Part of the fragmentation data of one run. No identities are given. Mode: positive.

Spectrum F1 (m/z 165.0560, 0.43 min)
Mass	Int.
93.0693	3.83
103.0531	27.64
104.0573	5.18
107.0484	4.35
119.0702	7.28
120.0808	100.00
121.0840	7.43
123.0427	9.45
125.9870	4.15
131.0504	3.52
147.0439	3.24
149.0559	6.68

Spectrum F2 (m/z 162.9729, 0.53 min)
Mass	Int.
93.0668	5.89
103.0547	24.95
107.0480	8.28
118.0654	9.18
120.0816	100.00
121.0225	6.69
123.0451	6.09
131.0516	4.89
133.9808	9.28
142.9859	11.18
147.0441	4.39
149.0632	3.79

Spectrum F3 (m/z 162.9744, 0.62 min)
Mass	Int.
83.0527	4.67
93.0668	3.38
102.0449	3.85
103.0541	36.18
107.0486	5.68
115.9689	6.96
120.0813	100.00
129.0233	4.12
131.0460	13.53
133.9769	7.37
142.9868	3.52
145.9498	4.46
149.0587	6.63

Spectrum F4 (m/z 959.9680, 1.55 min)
Mass	Int.
695.6366	9.28
699.6602	7.45
843.2501	7.45
959.9651	100.00

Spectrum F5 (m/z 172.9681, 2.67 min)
Mass	Int.
88.9538	18.60
93.8954	8.15
97.9579	19.60
100.9529	8.29
106.9597	14.31
107.9649	7.73
115.9685	43.36
116.0236	9.16
116.9320	37.77
116.9693	8.44
118.9336	7.58
124.9750	48.78
127.0620	8.29
127.9453	8.87
130.0041	6.87
132.0059	7.87
133.9787	100.00
134.9422	68.95
134.9825	9.01
136.9406	13.73
138.9536	36.21
140.9720	8.73
142.9600	8.58
142.9828	50.49
143.9821	16.16
145.9813	8.58
150.0118	9.87
152.9527	27.47
154.9559	15.88
155.9567	9.58
156.9657	36.21
157.9648	18.60
163.9593	17.46
165.9679	8.01
170.9622	22.18
172.9666	13.16

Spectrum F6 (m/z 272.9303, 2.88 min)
Mass	Int.
168.9281	9.87
175.1235	8.14
176.8965	7.87
194.9078	6.40
198.9298	27.20
201.1412	8.40
203.9169	7.07
208.9700	7.60
210.9379	6.40
212.8915	8.00
213.9403	8.80
214.9188	10.93
216.9398	14.00
221.9273	7.60
228.1303	8.40
230.9324	16.66
231.9259	7.20
232.9290	14.79
233.9612	8.26
234.9510	100.00
237.1385	8.14
239.9378	7.60
239.9667	10.67
243.9243	8.40
250.9418	17.07
252.9607	11.87
254.9108	10.13
257.9664	12.40
260.9148	7.07
261.9037	13.33
261.9294	8.67
262.9153	6.93
265.9388	9.47
268.9308	8.00
271.1165	13.87
272.9318	10.80

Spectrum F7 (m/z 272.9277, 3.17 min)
Mass	Int.
140.0007	7.19
143.1358	7.69
158.9266	6.05
172.9145	8.45
176.9375	8.07
194.9083	9.46
197.0527	7.31
198.9305	24.72
201.9485	8.70
203.9344	8.95
208.0387	7.44
212.9329	5.67
214.9140	10.60
215.0702	11.10
216.9444	27.88
230.9270	13.49
231.9401	8.07
232.9281	10.47
233.8972	8.70
234.7968	5.93
234.9514	100.00
239.1085	7.82
239.9392	12.36
243.9390	7.19
244.9342	5.67
250.7758	7.69
250.9339	19.42
252.9246	7.69
252.9630	19.04
254.2649	8.20
257.9666	14.88
260.9098	11.10
261.9159	6.56
266.0911	7.19
269.9233	6.43
272.9261	11.35

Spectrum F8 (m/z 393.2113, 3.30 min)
Mass	Int.
120.0798	3.94
156.0742	2.64
166.0822	3.74
213.1564	2.56
217.0579	2.88
234.1113	2.96
235.1152	3.27
249.0406	2.64
249.1222	4.77
271.1004	2.37
292.0127	2.48
297.8219	2.68
299.0552	2.33
310.9020	2.40
316.7483	2.33
330.1230	3.11
341.1519	2.76
342.1609	2.68
352.2123	2.56
354.8800	4.49
354.9272	2.80
359.1604	12.30
359.8878	4.57
365.1910	2.80
368.8754	2.33
370.8716	4.18
371.8911	2.48
372.2133	2.48
372.8959	3.59
374.9770	2.33
375.8979	3.63
377.1705	2.96
377.9041	4.14
379.7635	2.76
388.1257	2.33
393.2101	100.00

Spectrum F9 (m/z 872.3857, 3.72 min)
Mass	Int.
120.0791	5.16
130.0694	4.68
136.0723	6.86
141.1016	3.93
159.0907	3.93
440.1738	3.88
745.9282	3.88
839.8935	3.88
840.3771	3.97
843.3746	10.60
843.6287	13.81
843.8629	4.35
844.3658	4.54
849.3936	5.39
849.8806	5.20
858.3552	5.63
858.6128	4.97
859.6255	6.15
859.8652	6.48
860.6163	4.26
862.1265	5.25
862.6255	5.35
862.8808	5.49
864.8793	3.88
865.6424	4.68
866.1843	4.82
867.3841	4.54
867.6144	5.35
868.1161	9.74
868.3890	4.50
868.8809	6.76
869.3885	4.12
870.3608	7.85
870.6274	6.81
870.8691	20.67
872.3845	100.00

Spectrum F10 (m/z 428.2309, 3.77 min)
Mass	Int.
252.8779	8.07
263.1796	8.07
269.9198	8.07
287.1297	8.64
299.9036	12.89
300.8981	11.19
327.8838	8.64
328.1511	8.92
328.8873	8.78
329.8885	22.38
332.8800	8.07
344.8447	8.64
348.0486	10.06
348.1562	8.78
348.8578	9.91
357.8691	8.22
363.3428	8.92
364.9110	11.90
367.8601	8.50
370.8834	11.47
372.8390	9.20
377.9058	8.22
386.0640	8.36
387.9888	8.36
391.1761	10.48
393.8434	8.50
394.8584	10.34
395.9102	8.22
395.9380	14.31
398.8695	11.47
400.2868	8.50
407.8501	13.17
409.6674	9.20
423.8397	8.22
426.1683	8.07
428.2289	100.00

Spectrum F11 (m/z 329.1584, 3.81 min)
Mass	Int.
158.9735	6.91
170.9664	7.13
189.0315	5.48
193.9451	6.25
209.8626	4.71
210.8909	6.58
212.0563	6.69
212.9869	6.47
223.9352	7.13
227.8879	8.44
229.8754	8.88
237.8788	7.79
242.8867	4.28
245.0894	6.36
245.8964	4.93
246.8966	5.81
250.8657	6.14
254.9660	7.13
260.9162	7.35
263.9075	21.39
265.9063	4.71
267.9210	5.92
269.9195	11.40
272.8808	9.65
276.9032	5.26
281.9036	8.77
284.9483	6.03
286.2845	5.48
290.8696	6.91
290.8956	13.27
299.9066	21.39
307.9029	7.46
308.9045	10.96
309.0381	6.25
327.1536	6.47
329.1570	100.00

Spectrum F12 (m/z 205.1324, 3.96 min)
Mass	Int.
80.0929	1.24
109.9946	1.37
131.9913	1.29
163.9628	2.42
166.9610	2.88
171.0274	1.26
172.9731	2.40
176.9653	1.29
178.1205	38.53
179.1244	3.20
184.9664	3.12
191.9469	2.57
192.9397	2.20
192.9491	1.26
193.9483	1.18
196.1301	4.53
201.0228	1.24
205.1319	100.00

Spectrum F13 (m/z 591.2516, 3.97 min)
Mass	Int.
178.1161	10.46
205.1299	80.42
206.1316	13.57
223.1478	4.71
229.1114	3.77
273.1379	5.47
361.3102	5.94
370.6576	6.41
409.1088	100.00
410.1099	39.40
411.1109	12.35
412.1200	5.00
427.1125	21.58
428.1158	6.88
429.1112	3.86
436.8637	5.94
481.3144	5.84
488.8127	4.34
504.7783	5.37
520.4513	5.94
530.7780	7.54
547.4530	4.15
571.5585	5.47
574.2425	6.22
589.2439	6.03
589.3373	4.15
589.6224	6.32

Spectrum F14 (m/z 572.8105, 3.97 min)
Mass	Int.
136.0825	8.04
304.1670	8.45
310.9235	8.04
312.9243	7.76
356.0872	100.00
357.0890	55.86
358.0818	12.54
358.1268	7.90
359.0811	12.54
387.1264	85.84
388.1289	54.88
389.0470	5.99
389.1293	63.62
390.1222	7.76
409.3376	8.58
431.0308	7.90
435.4516	8.04
445.1619	11.44
446.1695	8.31
461.2289	6.40
472.8832	8.72
475.8262	9.27
477.2524	8.04
491.8159	8.45
492.1909	8.86
494.1518	8.04
510.8012	8.04
529.7748	6.40
530.7976	10.76
530.8972	5.31
538.7523	10.35
571.2068	5.99

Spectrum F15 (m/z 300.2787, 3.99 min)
Mass	Int.
123.1230	5.57
140.1444	4.82
156.1363	6.42
163.9620	5.57
171.1185	4.25
187.9237	6.23
194.9107	4.15
196.9049	4.44
209.1492	11.61
212.9117	3.78
216.9276	5.95
218.9067	4.53
224.8945	5.19
230.9332	7.75
232.9312	5.48
235.1735	4.63
237.0467	6.14
245.8657	5.57
248.9448	5.19
257.2474	5.95
258.2516	6.99
259.9220	8.03
260.9131	3.59
270.9207	8.59
276.9293	6.04
278.9317	4.44
284.9407	5.19
290.9097	5.38
300.2779	100.00

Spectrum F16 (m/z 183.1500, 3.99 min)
Mass	Int.
56.9243	6.83
97.9622	12.34
106.9651	6.50
115.9673	8.48
116.9305	5.29
124.9747	20.37
127.9625	6.72
133.9782	37.01
134.9395	19.93
136.9445	5.29
141.9572	5.40
142.9849	13.88
143.9817	6.06
145.0793	6.83
145.9477	6.61
155.9319	6.61
156.1386	100.00
157.1388	6.83
158.9694	4.96
163.9604	5.73
166.9574	8.37
172.9711	17.96
174.9885	4.74
183.1494	37.55

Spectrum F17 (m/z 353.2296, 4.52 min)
Mass	Int.
158.9301	4.27
194.9044	6.19
212.9270	7.04
230.9257	9.61
240.9188	7.90
248.9450	6.51
250.9058	5.12
253.0683	4.38
253.8910	6.62
254.9124	8.00
258.9250	4.38
260.9005	9.92
263.9207	5.02
264.8999	4.38
264.9304	5.02
266.9507	6.19
272.8849	8.00
277.8614	7.47
282.9054	4.59
290.8994	5.98
291.8867	5.02
294.9169	5.87
297.8966	13.34
299.8989	5.23
300.9050	4.38
300.9526	4.27
305.9454	6.08
320.8842	6.73
322.3840	10.57
328.3782	6.08
329.8838	5.98
330.8752	5.02
331.3850	4.48
334.9126	5.65
351.1859	4.59
353.2280	100.00

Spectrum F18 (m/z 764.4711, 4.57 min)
Mass	Int.
120.0812	7.20
129.1012	27.71
130.1112	7.53
136.0724	11.88
147.0428	6.36
185.1651	8.50
197.1663	9.34
199.1786	10.51
209.1015	6.16
213.1579	7.33
219.1490	13.76
227.1727	12.46
247.1436	22.58
248.1488	9.02
281.2237	6.43
292.1652	30.05
293.1655	6.36
304.1680	11.16
326.2443	7.66
360.2253	16.42
361.2337	11.10
375.2392	6.95
403.2335	8.63
421.2191	8.76
439.2317	14.66
488.3238	6.43
511.3202	6.62
516.3131	7.53
534.3074	6.68
538.3116	6.88
573.3996	6.62
601.4074	6.49
623.3866	6.29
652.3851	7.33
736.4744	7.53
764.4680	100.00

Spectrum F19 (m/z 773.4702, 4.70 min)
Mass	Int.
129.1006	12.43
141.1060	9.69
159.0911	17.93
199.1840	21.98
213.1637	9.81
227.1765	30.10
233.1656	13.48
247.1458	24.61
258.1623	10.08
261.1627	18.32
270.1498	10.60
270.1837	15.58
286.1611	11.25
292.1667	22.39
295.2057	9.69
298.1559	12.17
304.1609	9.69
315.1778	14.53
316.1840	9.55
360.2275	17.27
361.2472	11.13
374.2432	20.42
375.2395	12.04
389.2622	9.95
390.2340	20.03
405.2497	18.32
417.2310	9.95
439.2309	12.56
502.3232	9.55
516.2964	9.69
534.3113	10.08
598.4044	9.81
647.4001	10.86
660.3802	12.04
665.3959	12.43
773.4698	100.00

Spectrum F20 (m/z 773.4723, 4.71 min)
Mass	Int.
129.1024	9.81
159.0926	21.61
170.0589	10.91
199.1969	8.60
219.1505	9.15
227.1817	14.11
233.1648	14.44
247.1461	9.48
258.1604	7.60
261.1618	12.46
277.1543	7.39
286.1569	15.88
292.1689	8.05
298.1518	12.13
299.1590	7.71
300.1706	8.05
304.1633	6.95
312.2329	11.69
313.2372	11.80
315.1843	15.88
360.2299	16.43
361.2230	8.49
361.2495	7.94
366.2310	6.95
374.2413	8.71
375.2365	12.02
399.2341	8.49
439.2308	7.83
444.2473	8.38
530.3363	11.47
531.4376	6.73
552.3142	9.81
561.3074	9.81
646.4306	7.50
665.4023	8.05
773.4698	100.00

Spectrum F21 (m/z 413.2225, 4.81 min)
Mass	Int.
95.1055	7.71
130.0681	5.95
222.1028	8.53
251.1382	8.39
273.8478	8.25
306.8569	9.47
310.9001	6.23
314.2408	7.71
314.8510	8.80
324.2368	7.17
329.8966	13.26
332.8755	7.71
333.6804	11.64
335.6925	7.58
340.1739	8.53
341.2376	9.47
348.6791	6.90
349.1732	8.80
350.8730	7.04
352.8745	11.10
354.8932	10.42
357.8701	7.31
358.3630	7.85
364.8608	7.44
368.8429	6.49
368.8864	6.90
370.8802	10.83
372.8865	7.04
386.9002	6.23
388.8907	12.85
392.8854	6.09
396.8759	10.02
402.8807	7.85
405.2031	6.63
405.8520	8.39
413.2185	100.00

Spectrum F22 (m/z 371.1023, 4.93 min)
Mass	Int.
113.0591	5.71
115.0855	3.80
116.0663	5.93
124.9898	12.44
142.9999	10.75
145.0199	3.29
161.0102	3.29
179.0228	4.10
180.9423	5.41
213.0424	4.97
231.0535	6.95
232.0501	3.15
235.8752	4.17
249.0568	3.66
264.8775	4.17
266.8507	4.39
285.0642	6.15
288.9048	4.97
290.9059	4.75
302.8779	5.19
315.3313	5.05
325.7238	5.05
327.8834	4.17
330.3810	8.19
330.8800	5.05
335.2316	4.32
335.8800	4.83
336.8677	7.39
338.8936	6.44
343.1034	11.19
354.8889	15.28
356.2968	3.29
356.8894	8.70
369.1273	8.70
371.1011	100.00

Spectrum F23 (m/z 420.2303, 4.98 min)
Mass	Int.
130.0620	13.33
170.0620	5.45
235.9120	8.00
272.1133	7.15
289.1307	4.97
291.0757	8.97
306.1192	7.28
311.1431	7.15
313.2092	11.15
314.1179	9.33
322.2054	6.91
326.1140	5.09
333.1608	5.82
335.6761	7.39
338.1217	6.91
340.9103	7.28
341.7076	7.03
347.1904	5.58
353.1572	8.24
357.2052	7.88
358.8918	5.45
360.8726	5.94
368.8862	5.70
372.1828	6.91
372.8575	5.21
377.8672	8.97
380.2173	7.15
384.1868	6.91
387.8432	6.91
390.8823	8.00
398.9153	7.15
408.3684	7.03
411.7309	7.28
412.0054	7.76
412.2150	5.70
420.2271	100.00

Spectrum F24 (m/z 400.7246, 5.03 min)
Mass	Int.
206.1074	7.95
224.1249	6.49
246.8881	6.88
254.8808	8.08
290.8984	6.09
305.6743	8.74
306.1822	7.95
307.7257	9.53
312.6677	7.95
312.9014	8.61
313.3855	8.61
317.9930	8.21
318.6885	9.67
319.2213	7.95
320.8879	7.55
322.6728	8.61
322.9486	7.55
330.3907	7.02
331.3550	6.23
342.1996	7.68
344.8656	9.41
345.1873	8.74
349.8749	7.68
351.8697	9.01
354.9503	7.95
359.8809	7.02
361.8701	8.87
369.8714	9.53
371.1700	7.42
371.6540	8.08
373.8638	7.42
378.7166	7.55
387.2577	11.13
392.7234	6.23
398.3004	7.68
400.7240	100.00

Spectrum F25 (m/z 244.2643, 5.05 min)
Mass	Int.
164.9794	5.70
171.1226	5.70
207.9154	6.58
212.9248	11.88
214.9302	5.80
221.1526	5.70
221.9256	14.83
223.9443	8.25
230.9301	12.18
231.9261	9.14
239.9420	6.68
242.1048	4.71
244.2631	100.00

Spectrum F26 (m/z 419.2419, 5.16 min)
Mass	Int.
273.9699	7.56
282.9161	8.07
304.3472	7.31
313.2025	5.13
320.8809	6.54
329.9114	8.84
331.2151	16.28
331.3795	7.82
331.9155	7.95
333.0070	9.10
340.3570	6.28
341.8715	5.77
342.2959	8.97
359.8743	6.92
360.3728	6.28
360.9433	7.43
368.8788	5.13
369.8804	5.51
398.8517	13.59
398.9174	4.87
406.3694	7.31
416.9283	8.07
419.2408	100.00

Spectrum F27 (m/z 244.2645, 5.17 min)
Mass	Int.
145.0177	2.93
145.9548	3.16
155.9244	3.21
169.0861	3.10
171.1201	5.09
176.8960	5.76
180.9154	2.49
185.9109	3.27
194.0161	3.27
194.9087	5.70
198.9360	3.21
198.9640	3.60
199.9272	2.71
200.9481	4.37
203.9203	5.76
205.0777	2.55
209.9380	5.53
210.9261	2.44
211.1525	2.27
211.9350	2.66
212.9199	2.66
216.9385	2.66
221.9295	11.62
222.9204	3.04
224.9335	3.76
226.2567	4.65
230.9280	8.63
231.9428	2.32
232.9436	3.38
239.9371	5.65
240.9325	3.32
241.9445	2.10
244.2644	100.00

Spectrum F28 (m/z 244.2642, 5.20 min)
Mass	Int.
95.0881	6.13
128.0681	6.88
154.9796	6.13
160.9859	10.32
180.8487	6.88
182.9272	4.95
185.9060	6.13
194.9107	4.95
195.9042	6.13
201.1467	6.34
203.9180	5.16
205.9101	7.85
208.9318	4.41
212.9157	6.13
219.1744	4.84
221.9248	5.16
222.9336	6.13
226.2547	10.53
230.9307	6.34
231.0318	4.52
231.9356	4.62
234.9460	4.62
239.9387	10.22
240.0165	6.34
244.2630	100.00

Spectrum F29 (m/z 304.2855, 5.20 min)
Mass	Int.
118.0860	2.93
218.8930	2.47
242.2569	3.97
256.2642	31.49
257.2693	8.65
260.9101	5.59
261.9164	2.99
263.9016	3.90
270.9139	3.84
274.9377	3.19
281.9141	13.21
283.9271	4.03
286.2728	4.10
302.2242	4.23
302.2702	3.64
304.2854	100.00

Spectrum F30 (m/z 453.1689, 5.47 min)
Mass	Int.
111.9765	3.01
136.0662	3.01
263.9060	3.47
282.2768	4.44
323.2208	4.39
329.3842	3.06
333.1449	3.12
338.0047	3.01
350.8651	2.71
357.8848	3.78
358.8276	2.04
359.2509	5.77
360.8603	3.06
367.3796	3.17
368.8778	3.22
370.8821	4.03
374.8578	3.52
377.3342	2.09
378.8473	2.15
383.8416	3.42
388.8971	3.32
391.8332	3.37
392.8101	3.52
393.1886	2.91
394.8397	2.35
396.8407	3.37
397.0665	3.88
398.8611	2.91
401.4855	2.20
412.2072	2.91
414.8490	8.78
415.8343	2.55
422.8632	3.52
435.8470	3.93
437.8687	5.16
453.1671	100.00

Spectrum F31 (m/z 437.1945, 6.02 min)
Mass	Int.
253.9144	7.62
274.8611	8.13
280.1165	8.01
281.8399	7.88
299.2572	14.10
300.8976	7.50
314.8554	8.51
318.9100	10.04
327.8776	7.88
332.8650	8.64
343.8547	9.41
350.8732	14.49
356.8529	8.01
358.8668	8.64
360.8524	8.13
363.2971	8.89
367.3718	11.94
368.8803	15.38
369.9110	7.50
370.8726	8.64
373.0656	7.24
374.3265	8.01
378.8706	35.84
380.1977	7.24
380.8604	10.68
384.8300	7.37
386.8997	10.68
389.2588	9.53
396.8889	14.73
408.9108	8.13
410.3397	7.50
412.8777	9.15
414.8978	9.02
430.8735	8.51
432.8476	10.16
437.1921	100.00

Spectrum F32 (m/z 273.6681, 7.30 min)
Mass	Int.
112.9902	4.71
134.9436	7.76
152.9485	5.88
158.9259	5.76
162.9422	11.29
171.9247	7.18
180.9474	10.24
184.0777	6.71
198.9267	29.54
208.9297	4.82
210.9629	5.18
214.9170	21.77
216.9422	17.65
216.9740	8.23
224.9840	7.06
232.9261	14.36
234.9525	100.00
236.9561	5.53
239.9270	7.29
248.9382	12.00
249.9282	4.94
250.9406	9.65
252.9156	7.53
252.9618	12.47
253.9223	6.82
253.9561	5.29
257.9700	22.00
258.9252	8.94
260.9116	12.83
261.9178	5.76
269.9180	8.59
270.9246	6.94

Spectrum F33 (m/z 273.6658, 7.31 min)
Mass	Int.
104.1015	7.88
106.1124	5.14
112.9857	4.97
134.9418	7.36
158.9299	7.53
180.9101	4.97
180.9514	8.31
184.0724	14.12
185.0717	5.22
186.9224	6.34
192.9605	7.45
198.9292	31.25
198.9641	8.91
204.9295	7.19
209.9418	6.51
210.9666	6.16
212.9357	10.44
214.9204	10.36
216.9428	28.42
221.0904	5.22
224.8856	4.88
230.9317	6.34
233.9244	5.91
234.9527	100.00
235.9528	8.39
248.9420	11.13
250.9435	6.25
252.9195	6.85
252.9620	22.61
257.9681	22.01
260.9142	5.99
260.9483	5.57
262.9116	6.42
265.1251	8.31
267.9530	5.39
270.9169	13.53

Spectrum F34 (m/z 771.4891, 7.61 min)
Mass	Int.
170.1149	6.32
217.1197	7.65
370.9364	6.21
617.7604	6.98
707.6105	6.54
723.2357	6.54
767.5403	4.21
771.4852	100.00

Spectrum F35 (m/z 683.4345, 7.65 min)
Mass	Int.
113.0566	3.60
154.9401	3.66
243.1195	3.14
271.1572	2.61
392.0262	3.43
419.2463	3.31
477.2281	3.49
495.2157	2.32
496.2511	2.44
497.2485	2.96
529.2715	3.49
537.8063	3.37
539.7681	3.54
589.7507	2.56
596.2273	3.43
605.8318	3.31
612.0298	3.60
626.7601	2.21
639.2733	9.52
641.2861	2.61
642.3937	3.49
679.4644	2.67
683.4342	100.00

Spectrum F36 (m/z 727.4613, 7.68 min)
Mass	Int.
317.0709	1.51
498.4398	1.61
511.8125	1.56
604.1146	1.74
637.1168	1.56
641.3410	1.69
642.3371	1.03
676.6864	1.08
681.1781	1.61
685.4407	1.03
698.7363	1.40
727.4599	100.00

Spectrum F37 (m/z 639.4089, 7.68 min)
Mass	Int.
186.0908	4.64
242.1161	6.84
243.1156	7.18
317.2199	7.07
404.8353	6.95
446.8650	5.79
460.2312	7.65
464.8728	9.16
502.7068	8.58
537.2573	7.53
537.8176	5.10
574.0609	6.60
636.3541	7.53
639.4083	100.00

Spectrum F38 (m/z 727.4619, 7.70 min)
Mass	Int.
287.1373	0.62
376.2088	0.68
463.2513	0.79
502.2250	0.68
544.2109	0.58
560.9799	0.88
568.4846	0.87
614.7278	0.96
632.7411	0.58
641.3495	1.37
682.6470	0.89
704.3804	0.87
723.9841	0.83
724.4885	1.00
727.4581	100.00

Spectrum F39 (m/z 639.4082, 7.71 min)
Mass	Int.
142.0646	3.88
155.0700	2.14
175.0047	3.27
184.1043	4.84
199.0899	5.29
200.1030	2.59
215.0874	2.65
243.1130	3.04
335.0183	3.43
368.8875	3.77
375.2008	2.37
376.1963	3.55
391.0408	2.93
419.2171	2.53
428.8586	2.93
446.8605	2.20
464.8740	4.50
495.2370	3.15
542.8438	2.53
553.3138	2.37
562.7571	3.43
574.7579	2.37
595.1390	4.45
605.7573	3.21
609.7087	3.49
636.4264	2.25
639.4069	100.00

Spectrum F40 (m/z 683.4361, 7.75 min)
Mass	Int.
170.0944	0.85
171.0628	0.69
183.1048	0.65
186.0868	0.65
199.0958	0.78
230.1125	1.18
243.1286	0.57
259.1157	0.57
271.1393	0.51
327.1107	0.64
419.2305	0.65
435.2095	0.92
437.2666	0.66
471.8033	0.56
483.8304	0.64
560.7354	0.55
597.3215	0.90
631.0476	0.65
664.4448	0.61
681.7307	0.51
683.4343	100.00

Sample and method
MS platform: maXis
Preparation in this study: Tooth scrapings extracted with 2:1:1 methanol-acetonitrile-water, sonicated, dried, redissolved in 80% methanol; UPLC Kinetex C18, maXis Q-TOF, positive ESI, m/z 50-2000, data-dependent MS/MS.
Study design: Subgingival and supragingival biofilms from adults with chronic periodontitis were sampled before and after a sodium hypochlorite or water rinse. Metabolite profiles were measured by LC-MS/MS and related to pocket depth and treatment over three visits.
Method: C18 reversed-phase UPLC, maXis Q-TOF, positive ESI
Time: baseline (visit 1)
Clinical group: chronic periodontitis
Dataset: Periodontitis
Tags: periodontitis
MassIVE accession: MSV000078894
